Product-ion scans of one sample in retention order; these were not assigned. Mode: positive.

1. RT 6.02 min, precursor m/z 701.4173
119.0858 407
213.1554 51
252.2356 112
268.2242 115
312.2608 124
384.3291 321
397.2055 187
415.2062 999
415.2322 239
416.1962 143
416.2126 143
665.6259 181
673.4269 121
701.4122 744

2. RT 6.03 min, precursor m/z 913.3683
437.1954 17
453.1573 108
471.1816 14
499.1631 999
867.3697 112
913.3648 129

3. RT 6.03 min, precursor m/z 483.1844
69.0480 59
94.9959 103
113.0109 37
119.0837 402
120.0865 154
125.0080 59
127.0208 40
129.0008 80
133.0996 81
139.0230 62
171.0149 115
215.0432 617
349.1156 999
483.1874 809

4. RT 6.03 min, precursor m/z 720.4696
91.0542 19
119.0858 258
129.0562 14
135.0822 124
281.1416 47
295.1206 14
397.1928 48
415.2098 999
432.2363 160
432.2670 34

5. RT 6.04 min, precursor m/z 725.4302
119.0856 43
135.0807 42
275.2076 18
292.2297 68
293.2314 102
294.2186 23
294.2307 23
311.2000 16
311.2263 28
311.2460 26
415.1981 49
415.2348 63
416.2190 33
437.1931 999

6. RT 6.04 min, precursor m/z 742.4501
119.0874 448
120.0890 71
135.0807 134
281.1321 97
292.2307 395
293.2298 74
310.2853 165
327.1745 157
328.2450 340
415.2133 999
416.2124 486
432.2463 600
437.1891 166
453.1767 123

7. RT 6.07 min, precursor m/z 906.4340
107.0855 31
119.0873 214
135.0833 92
281.1411 66
325.1362 47
325.1551 36
415.2117 999
432.2180 75
432.2382 178
437.1923 41
492.1507 73
492.2346 421
492.2659 117
870.3865 78

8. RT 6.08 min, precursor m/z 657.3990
181.0950 111
213.1595 103
268.2204 135
280.1652 325
300.1739 129
393.2459 572
393.2622 98
437.1953 138
492.3127 499
495.2859 110
611.3128 102
611.4088 123
639.3438 105
639.3849 999

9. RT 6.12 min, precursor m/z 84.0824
41.0416 181
42.0366 999
43.0580 130
57.9395 13
68.0488 33

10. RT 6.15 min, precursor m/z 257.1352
77.0407 38
91.0581 82
93.0631 42
105.0668 177
107.0506 134
121.0615 47
257.1322 999

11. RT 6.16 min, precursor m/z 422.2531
57.0716 200
91.0534 108
105.0726 481
107.0491 331
121.0690 330
133.0635 999
135.0875 132
145.0629 273
147.0812 206
163.0765 193
171.0817 198
181.0813 506

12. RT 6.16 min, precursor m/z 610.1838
73.0481 82
147.0717 264
221.0851 454
267.0040 290
281.0484 605
281.0692 27
332.1937 59
332.2194 176
332.2374 59
355.0713 999
400.9686 129
400.9989 97
610.1859 120

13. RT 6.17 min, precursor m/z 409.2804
57.0725 75
133.0611 25
181.0882 178
207.1095 442
308.2021 522
374.2416 999
374.2717 85
392.2200 44
392.2475 434
392.2662 131
409.2818 178

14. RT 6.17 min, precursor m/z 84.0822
41.0429 171
42.0368 999
43.0556 91
53.0081 15
53.9992 16
57.9364 42
68.0471 41

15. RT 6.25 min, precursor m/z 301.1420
55.0595 219
105.0704 908
127.0059 999
255.2037 944

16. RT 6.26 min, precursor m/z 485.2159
95.0864 103
133.0992 81
187.1537 145
233.0728 54
350.1142 329
383.1414 999
383.1755 69
467.2751 76
467.3102 152
468.3290 76

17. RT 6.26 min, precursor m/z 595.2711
317.2172 152
595.2692 999

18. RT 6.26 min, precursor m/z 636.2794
137.0624 171
167.0677 141
201.1223 52
291.1089 560
308.1028 256
323.1293 426
323.1433 360
330.1023 66
383.1491 999
383.1727 71
485.2115 482
534.1989 253

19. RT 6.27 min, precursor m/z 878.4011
69.0364 79
155.0706 289
241.1043 122
327.1403 153
327.1692 31
345.1528 32
413.1800 69
431.1944 53
499.2227 95
517.2328 29
585.2966 31
842.3211 93
861.3414 50
878.4099 999

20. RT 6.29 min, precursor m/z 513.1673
80.0473 999

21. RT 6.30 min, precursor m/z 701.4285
86.0948 44
213.1616 34
384.3343 138
536.3445 109
588.3439 228
665.6033 999
701.4303 559

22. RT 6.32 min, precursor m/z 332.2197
57.0747 434
80.0511 386
91.0580 275
95.0867 561
105.0747 811
134.0723 999
135.0734 668
148.0872 525
262.2180 699

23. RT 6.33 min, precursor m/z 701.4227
253.2177 212
277.1082 173
384.3238 233
401.3458 163
401.3613 104
430.2399 154
536.3455 103
665.5811 115
665.6016 631
673.4443 192
683.3232 155
683.3946 349
684.4040 155
701.4125 999

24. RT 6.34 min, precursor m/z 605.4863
121.0996 63
127.1118 96
128.1023 65
163.1415 73
182.1572 154
261.2152 277
275.1971 142
278.2492 999
292.2281 195
294.2501 98
310.2429 151
335.2527 157
336.2478 366
569.3914 204

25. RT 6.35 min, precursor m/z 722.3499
137.0567 189
339.1159 103
350.2259 105
395.1797 84
427.2133 116
451.1686 149
451.1831 89
469.1679 91
483.1776 999
501.2071 63
553.2090 99
585.2529 745
603.2472 310
722.3406 226

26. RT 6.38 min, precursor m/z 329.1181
98.9835 358
99.0810 59
121.0979 65
145.0954 71
176.9885 157
229.0945 179
285.0888 247
299.0642 355
301.1057 179
301.1275 293
311.1044 156
313.0991 104
314.0916 999
329.1212 600

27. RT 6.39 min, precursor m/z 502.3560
84.0803 198
86.1014 115
119.0867 152
336.2287 451
354.2310 233
393.3326 123
421.3193 444
439.3264 999
449.2992 131
449.3291 524
457.3481 529
467.3121 936
485.3248 409
485.3416 340

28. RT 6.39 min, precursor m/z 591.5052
95.0871 135
107.0873 96
123.1206 41
128.1077 63
137.1303 32
159.1217 117
163.1450 47
173.1272 49
177.1600 172
201.1204 79
243.2045 404
261.2166 387
278.2465 999
296.2059 127

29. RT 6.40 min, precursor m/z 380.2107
109.9914 118
158.1035 47
247.1314 177
316.1942 999
316.2175 67

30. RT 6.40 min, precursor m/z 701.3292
267.1704 14
297.2658 44
312.2390 15
312.2577 30
355.3008 79
384.3280 91
401.3556 67
455.2034 90
455.2340 99
665.5967 174
665.6214 22
683.5939 66
701.3307 999

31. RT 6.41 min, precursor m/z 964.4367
69.0360 36
155.0701 171
241.1056 115
327.1456 68
345.1525 62
413.1799 66
431.1813 28
499.2123 18
499.2423 36
517.2189 49
603.2496 27
843.3441 31
861.3766 32
964.4431 999

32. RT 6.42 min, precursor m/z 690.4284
270.2514 17
294.2410 18
318.2240 38
318.2403 284
318.2578 57
395.1390 84
395.1831 999
395.2118 42
396.1735 21
433.2138 22
637.3955 107
673.4107 110

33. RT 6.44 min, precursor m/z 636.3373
199.1800 18
263.1415 42
278.2474 43
292.1199 131
295.2438 44
323.2712 104
351.1366 72
353.0938 96
368.1320 49
383.1497 999
485.2199 506

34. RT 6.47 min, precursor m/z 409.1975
107.0516 47
114.1313 48
133.0635 104
409.1949 999

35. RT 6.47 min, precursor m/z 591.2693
83.0508 535
133.1042 204
217.0965 260
227.0946 462
245.1069 258
278.2422 332
313.0740 250
327.1516 213
409.1372 999
409.1544 286
410.1306 763
443.2711 571
489.1969 209
574.3610 226

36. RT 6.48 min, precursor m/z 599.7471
83.0505 999
97.0303 162
101.0606 148
209.0814 145
227.0934 482
281.0673 129
327.1418 454
399.1071 161
411.1245 198
425.1136 228
499.1687 165
499.6677 420
500.1725 150
511.1848 137

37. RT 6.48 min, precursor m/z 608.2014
83.0505 918
101.0605 233
127.0381 328
227.0893 438
245.1025 243
257.0280 436
278.2436 999
283.0120 228
383.0645 570
443.0798 491
443.0977 245
555.4032 275
573.2936 279
599.7156 428

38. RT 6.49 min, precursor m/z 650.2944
71.0524 70
83.0503 51
93.0713 80
145.0317 218
177.0541 999
243.2188 43
294.2486 143
338.2662 760
338.2804 205
343.0570 103
471.3145 181

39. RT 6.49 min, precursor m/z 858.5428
307.0924 48
308.1998 73
492.3228 61
501.1654 62
557.2438 65
563.3444 131
676.4206 179
721.3242 56
787.4842 58
795.5050 136
805.4875 98
823.5058 999
840.5110 80
841.5228 80

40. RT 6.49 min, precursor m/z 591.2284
83.0491 787
209.0897 192
227.0893 253
265.0896 160
313.0759 248
327.0973 228
327.1508 227
409.1296 999
410.1335 340
411.1253 170
556.3370 312
574.2864 319
574.3678 501
591.2261 800

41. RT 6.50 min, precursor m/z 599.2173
83.0495 329
97.0280 92
101.0597 78
194.9923 79
227.0926 171
235.0324 78
277.0411 73
327.1472 123
336.0937 151
399.1149 167
411.1238 69
425.1063 190
499.1592 174
599.2100 999

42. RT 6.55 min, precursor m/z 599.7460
55.0589 175
83.0506 999
97.0301 368
139.0086 232
209.0887 171
227.0964 415
265.0528 192
281.0764 198
309.1393 208
327.1445 569
349.1257 221
399.1160 157
400.1198 236
411.1270 399

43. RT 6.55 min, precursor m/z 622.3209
57.0769 65
85.0663 40
149.0589 53
161.0573 49
177.0504 122
181.0865 149
191.0710 192
193.0824 20
209.0786 999
292.2221 100
293.1373 979
453.1908 123

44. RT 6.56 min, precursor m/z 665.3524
58.0650 43
127.0374 96
305.1890 395
333.1804 464
350.2721 159
605.1368 139
637.3363 999
647.6627 216

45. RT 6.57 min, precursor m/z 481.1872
107.0493 100
181.0839 130
193.0789 67
343.0835 999
463.2781 52

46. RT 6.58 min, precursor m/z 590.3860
109.1049 339
137.1314 217
261.2319 300
278.2461 464
279.2273 232
279.2355 387
296.2483 479
302.3031 242
318.2307 331
373.1750 269
383.2438 544
573.2892 999
573.3271 333
573.3593 555

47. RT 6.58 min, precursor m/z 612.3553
107.0514 462
161.1288 284
163.0760 999
181.0856 526
223.1348 584
282.0525 281
316.2244 497
317.2245 842
318.2408 499
334.2430 715
355.0676 895
356.0754 844
577.3333 537
594.2908 409

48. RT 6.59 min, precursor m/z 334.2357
97.0631 52
111.0401 37
120.0786 78
192.9953 25
209.0292 560
223.0598 132
224.0640 26
225.0597 450
232.8971 54
283.0442 371
334.2328 999

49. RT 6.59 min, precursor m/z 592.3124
131.0452 170
131.0496 340
163.0780 522
179.0714 945
191.0733 308
199.0707 681
261.2243 480
262.2224 120
278.2592 496
279.2556 621
293.1338 509
293.1483 127
297.2531 128
321.1045 999

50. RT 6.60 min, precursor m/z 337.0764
87.0454 44
93.0723 137
319.2217 169
337.0751 999

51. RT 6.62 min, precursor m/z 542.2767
261.0956 94
278.0863 58
289.0914 544
321.1107 999
391.1562 115
423.1959 72

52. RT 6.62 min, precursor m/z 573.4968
86.0974 212
243.2093 267
278.2447 143
278.2609 999
321.1046 409
384.2493 671

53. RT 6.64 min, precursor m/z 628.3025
86.0986 89
120.0773 18
233.1614 12
263.2390 39
280.2593 74
313.1252 14
582.2973 999
587.2669 115
587.2845 39
628.2949 390

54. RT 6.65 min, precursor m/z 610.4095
73.0486 147
147.1152 62
179.1783 68
221.0773 76
245.2194 219
263.2316 352
266.9965 177
277.2120 42
280.2617 999
281.0490 182
298.2701 264
312.2487 68
355.0520 48
355.0667 228

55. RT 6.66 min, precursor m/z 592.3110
81.0715 101
85.0646 114
135.1149 104
170.1204 117
177.0553 224
191.0703 186
209.0821 999
259.1967 162
277.2190 149
278.2241 187
293.1373 498
294.2458 650
295.2610 192
592.3029 736

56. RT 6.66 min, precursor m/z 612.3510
133.0666 287
145.0658 284
163.0727 436
177.0894 227
281.0581 352
309.1478 185
316.2234 233
317.2308 584
343.1539 535
525.2912 631
566.3397 250
571.2714 157
571.2945 999
612.3472 292

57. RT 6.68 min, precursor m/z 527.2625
161.0567 520
179.0715 512
199.0721 999
227.1787 247
231.0875 332
248.0746 344
263.1041 266
284.1928 460
291.1045 699
301.1490 711
323.1129 393
323.1304 537
393.1550 975
449.2991 463

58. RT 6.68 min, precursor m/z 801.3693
69.0340 533
155.0656 732
155.0756 999
173.0817 141
567.3755 509

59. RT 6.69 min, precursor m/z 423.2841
133.0626 140
261.0848 588
423.2837 999

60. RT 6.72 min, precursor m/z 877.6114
580.3428 999
581.3475 150
582.3534 140
710.4812 56
710.5150 30

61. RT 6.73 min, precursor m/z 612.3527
121.0645 117
133.0648 231
163.0773 349
193.0908 109
223.1325 325
280.2675 103
316.2211 159
317.2293 259
318.2380 160
357.0645 158
385.1948 209
553.2670 105
580.3369 999
580.3600 445

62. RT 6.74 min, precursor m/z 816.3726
145.0633 64
161.0573 135
163.0738 475
277.1287 44
296.2548 91
307.1323 186
309.0767 999
393.1242 53
399.1189 265
427.1125 55
563.1597 63
580.3380 384

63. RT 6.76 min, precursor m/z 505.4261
81.0713 141
95.0870 136
109.0983 36
125.0915 234
216.1934 51
234.1891 53
487.3975 999
505.4287 196

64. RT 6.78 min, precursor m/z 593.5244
81.0698 49
95.0862 41
109.1008 47
195.1748 41
243.2095 36
245.2241 47
261.2219 57
263.2379 40
278.2556 73
279.2328 480
280.2644 186
296.2578 999
297.2547 34
298.2716 39

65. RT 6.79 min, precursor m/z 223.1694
85.0296 156
111.0474 28
115.0547 11
124.0519 334
125.0595 80
133.0218 8
134.0704 11
137.0592 184
138.0669 11
151.0754 12
191.0014 23
207.0301 65
209.0009 13
223.1689 999

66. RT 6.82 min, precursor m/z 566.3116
107.0522 115
133.0658 96
133.1025 241
145.0630 268
145.0710 67
147.0902 101
163.0745 533
177.0885 74
245.2240 392
280.2649 999
296.2604 48
297.2629 48
325.1375 151
566.3176 662

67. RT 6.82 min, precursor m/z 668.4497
81.0724 34
95.0919 12
107.0843 26
109.1005 98
261.2217 264
279.2331 732
279.2561 42
296.2588 999
297.2531 22
318.2383 112
334.2029 138
338.2692 69
371.1328 97
605.4298 93

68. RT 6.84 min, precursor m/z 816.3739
145.0662 66
163.0752 154
177.0952 42
207.0963 45
291.0712 107
309.0736 165
320.2548 56
323.1187 42
399.1200 47
399.1360 148
427.1282 65
519.2961 71
563.1631 102
816.3666 999

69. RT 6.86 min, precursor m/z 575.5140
161.1272 156
227.1757 162
243.2127 136
261.2221 314
263.2317 191
278.2457 239
279.2339 188
280.2644 999
332.1950 187
400.2625 102
411.2969 197
513.3366 116
558.3504 218
558.3724 436

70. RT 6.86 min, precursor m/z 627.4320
95.0858 37
109.1007 71
121.1016 38
147.0820 55
189.0961 73
245.2230 95
263.2349 148
280.2641 999
281.2644 159
296.2571 78
318.2380 81
330.1680 653
330.1978 41
332.2110 55

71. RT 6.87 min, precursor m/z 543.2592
151.0353 270
161.0593 442
172.0541 179
175.0805 180
179.0729 759
187.0752 248
215.0714 466
247.1013 214
279.1203 999
279.1370 228
339.1223 488
525.2919 278
525.3102 174
543.2653 441

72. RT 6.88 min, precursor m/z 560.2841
133.0642 39
137.0529 118
151.0369 185
159.0782 251
161.0609 253
179.0671 290
279.1214 999
339.1212 494

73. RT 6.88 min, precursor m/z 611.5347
86.0989 57
95.0856 56
133.1038 47
214.1773 59
245.2327 87
263.2362 264
279.2275 100
280.2610 999
281.2661 174
296.2603 60
297.2614 86
316.2271 691
318.2389 430
356.0674 65

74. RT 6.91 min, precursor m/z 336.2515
40.9645 79
91.0533 39
123.0783 183
210.0397 120
248.1601 999
262.1780 267
318.2347 74

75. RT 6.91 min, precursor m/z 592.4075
81.0722 23
95.0885 25
109.1020 41
123.1208 40
137.1298 24
151.1147 26
159.1166 29
181.1252 28
261.2263 25
279.2334 328
280.2328 324
294.2463 58
296.2574 999
297.2636 832

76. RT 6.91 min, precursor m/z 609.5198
81.0723 54
137.0975 17
261.2184 46
263.2357 39
266.9986 23
278.2571 16
279.2323 393
280.2336 96
280.2670 24
296.2322 12
296.2589 999
297.2644 178
318.2410 17
355.0636 45

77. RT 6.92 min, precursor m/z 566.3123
105.0693 165
107.0486 290
121.0644 308
131.1055 246
145.0633 181
147.0795 340
163.0728 440
177.0956 172
189.0873 266
237.1511 249
280.2629 180
325.1589 155
395.1703 342
566.3052 999

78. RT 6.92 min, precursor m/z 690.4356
100.1126 21
145.1028 15
279.2346 99
296.2637 51
318.2135 15
318.2410 669
319.2390 30
320.2657 45
375.2006 33
393.9261 76
395.1566 88
395.1827 999
396.1733 25
655.4304 49

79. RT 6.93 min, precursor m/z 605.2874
83.0495 829
127.0387 229
227.0879 663
245.0919 159
245.1045 424
279.2376 226
296.2596 233
318.2375 362
327.1432 490
335.1252 372
343.1795 470
454.2655 216
489.1988 449
605.2894 999

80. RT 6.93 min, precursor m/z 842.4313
177.0507 190
280.2440 160
283.1836 80
321.1121 384
323.1373 535
423.1902 98
469.1607 155
483.1853 471
501.1380 160
585.2507 979
687.2914 187
687.3253 999
705.3102 190
705.3376 506

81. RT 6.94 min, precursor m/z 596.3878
82.0760 42
95.0855 23
133.0648 27
246.2244 73
280.2622 310
281.2639 156
299.2469 80
301.1544 20
318.2414 999

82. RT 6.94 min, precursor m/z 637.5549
131.0861 65
279.2387 47
296.2571 999
318.2353 405
342.3204 157
497.2767 253

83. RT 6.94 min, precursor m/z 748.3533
87.1054 68
133.0672 63
145.1002 88
147.0795 89
163.0736 152
175.0772 72
269.1181 60
279.2234 153
296.2588 157
451.2780 39
713.4375 195
730.4257 148
731.5058 222
748.3526 999

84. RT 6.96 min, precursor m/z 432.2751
60.0840 999
95.0880 145
102.1303 100
119.0870 541
133.0886 343
135.0831 230
136.1078 231
191.0974 274
191.1080 274
211.0879 432
265.0570 161
334.2032 544
372.1730 382
415.2595 606

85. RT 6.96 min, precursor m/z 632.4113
147.1176 21
305.1740 636
318.2396 324
319.2424 201
319.2570 31
320.2545 357
334.2134 95
335.1249 999
335.2220 285
337.2452 255

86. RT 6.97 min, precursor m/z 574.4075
57.0718 64
127.1102 69
149.0232 898
167.0315 44
205.0865 435
223.0946 38
243.2097 39
261.2232 68
278.2461 63
279.0945 39
279.1602 999
279.2331 353
296.2592 791
318.2337 94

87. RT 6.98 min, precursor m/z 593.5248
109.1012 34
127.1121 90
135.1176 33
169.1213 47
243.2119 24
245.2290 20
261.2192 43
263.2387 40
278.2509 25
279.2320 461
280.2647 155
296.2585 999
297.2629 36
298.2643 21

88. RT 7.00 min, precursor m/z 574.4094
57.0713 42
127.1117 73
135.1167 75
149.0231 698
169.1185 84
205.0850 419
223.0929 48
243.2183 43
261.2193 119
279.1583 999
279.2314 491
296.2621 989
308.1943 145
318.2605 148

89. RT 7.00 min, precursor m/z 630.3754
127.1145 48
279.2387 18
290.2742 137
296.2576 111
318.2405 999
319.2579 57
334.2220 157
335.1341 118
335.2082 157
335.2278 29

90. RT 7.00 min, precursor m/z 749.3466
69.0332 95
155.0674 999
163.0740 659
164.0741 440
318.2366 204
693.1901 905
696.4478 302

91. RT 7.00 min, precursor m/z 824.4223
137.0581 142
217.0859 62
253.0878 500
285.1106 999
323.1354 142
359.1332 80
425.2090 108
461.1869 90
483.1788 518
501.1916 165
585.2433 787
687.3060 770
687.3369 165
789.3333 59

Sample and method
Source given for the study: unidentified soil organisms
Instrument: TripleTOF 5600
Study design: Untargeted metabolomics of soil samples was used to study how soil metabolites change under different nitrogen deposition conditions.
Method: positive mode, TripleTOF 5600
Material: soil
Project: Nitrogen deposition soil samples
Keywords: untargeted soil metabolomics
